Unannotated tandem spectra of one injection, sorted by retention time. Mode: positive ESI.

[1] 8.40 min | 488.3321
Ion m/z | int
125.068 | 874
183.104 | 784
203.089 | 874
203.109 | 835
207.095 | 643
212.127 | 655
233.112 | 9999
234.112 | 1362
235.141 | 797
283.263 | 848
443.319 | 668
444.302 | 630
449.353 | 848
488.334 | 1478

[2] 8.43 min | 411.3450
Ion m/z | int
85.064 | 441
151.109 | 299
161.092 | 285
171.006 | 366
189.010 | 289
203.196 | 432
226.960 | 228
248.991 | 233
262.043 | 337
301.141 | 432
349.343 | 299
395.373 | 304
409.331 | 237
411.342 | 9999

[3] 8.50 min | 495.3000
Ion m/z | int
123.041 | 471
179.150 | 492
185.130 | 351
195.093 | 401
195.138 | 506
235.132 | 330
247.062 | 372
270.317 | 548
301.165 | 436
305.082 | 344
454.303 | 422
493.253 | 365
493.386 | 928
495.301 | 9999

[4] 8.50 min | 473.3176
Ion m/z | int
97.066 | 2261
99.077 | 1815
113.060 | 1815
149.068 | 1783
173.101 | 2707
249.068 | 1975
265.239 | 1560
267.268 | 2292
295.264 | 1847
305.132 | 5986
361.194 | 6562
380.278 | 1560
471.359 | 2197
473.312 | 9999

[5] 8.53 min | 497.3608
Ion m/z | int
85.027 | 3286
119.077 | 3286
125.063 | 3147
185.016 | 3010
193.122 | 3103
207.130 | 3379
240.237 | 3750
245.230 | 3103
255.233 | 2964
272.253 | 4907
291.149 | 3425
325.167 | 3147
409.357 | 3518
497.368 | 9999

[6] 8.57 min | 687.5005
Ion m/z | int
157.122 | 70
159.137 | 66
227.121 | 61
227.201 | 177
228.207 | 142
242.271 | 69
263.125 | 65
300.288 | 86
345.198 | 62
351.138 | 61
464.328 | 74
487.316 | 106
685.483 | 179
687.500 | 9999

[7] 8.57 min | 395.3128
Ion m/z | int
97.061 | 518
97.100 | 723
107.083 | 626
131.053 | 529
159.082 | 755
209.076 | 863
220.102 | 583
237.067 | 615
241.195 | 777
279.161 | 550
377.265 | 626
393.185 | 529
393.303 | 1046
395.313 | 9999

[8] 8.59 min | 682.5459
Ion m/z | int
167.102 | 594
203.129 | 760
227.199 | 9999
228.125 | 559
228.206 | 684
235.148 | 635
245.226 | 532
317.170 | 525
365.136 | 684
372.122 | 497
679.483 | 594
680.472 | 649
680.524 | 532
682.549 | 6054

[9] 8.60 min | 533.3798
Ion m/z | int
85.102 | 1005
173.161 | 568
177.110 | 1424
214.987 | 612
239.266 | 795
249.111 | 865
260.251 | 1023
278.248 | 568
279.162 | 865
280.261 | 734
283.185 | 874
293.132 | 568
531.394 | 1504
533.377 | 9999

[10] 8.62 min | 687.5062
Ion m/z | int
87.043 | 9999
91.053 | 4961
117.088 | 5190
123.078 | 5038
133.094 | 5190
233.173 | 9847
281.253 | 8800
309.226 | 4890
399.233 | 7744
412.372 | 7145
418.246 | 4738
486.346 | 6845
685.433 | 8724
685.492 | 9779

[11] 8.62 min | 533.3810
Ion m/z | int
97.103 | 869
105.001 | 892
137.098 | 695
159.084 | 799
181.086 | 869
226.214 | 823
253.142 | 1008
280.261 | 1031
298.262 | 718
377.203 | 718
471.279 | 742
530.418 | 742
531.397 | 823
533.385 | 9999

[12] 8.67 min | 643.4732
Ion m/z | int
87.045 | 1384
95.084 | 1758
99.083 | 1472
132.102 | 1450
175.125 | 1516
185.130 | 1494
313.160 | 1406
316.288 | 1736
329.154 | 1802
338.332 | 1472
342.213 | 1384
361.230 | 1582
641.444 | 1648
643.470 | 9999

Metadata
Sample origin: Homo sapiens
MS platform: maXis
Study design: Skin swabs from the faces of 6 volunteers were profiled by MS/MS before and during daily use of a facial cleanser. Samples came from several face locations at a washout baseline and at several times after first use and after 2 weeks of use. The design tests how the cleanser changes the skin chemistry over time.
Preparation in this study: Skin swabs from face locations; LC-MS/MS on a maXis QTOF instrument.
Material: facial skin swab
Time: end of washout, week 4
Treatment: no cleanser (washout, water only)
Project: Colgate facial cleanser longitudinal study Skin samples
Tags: Facial cleanser, skin, temporal
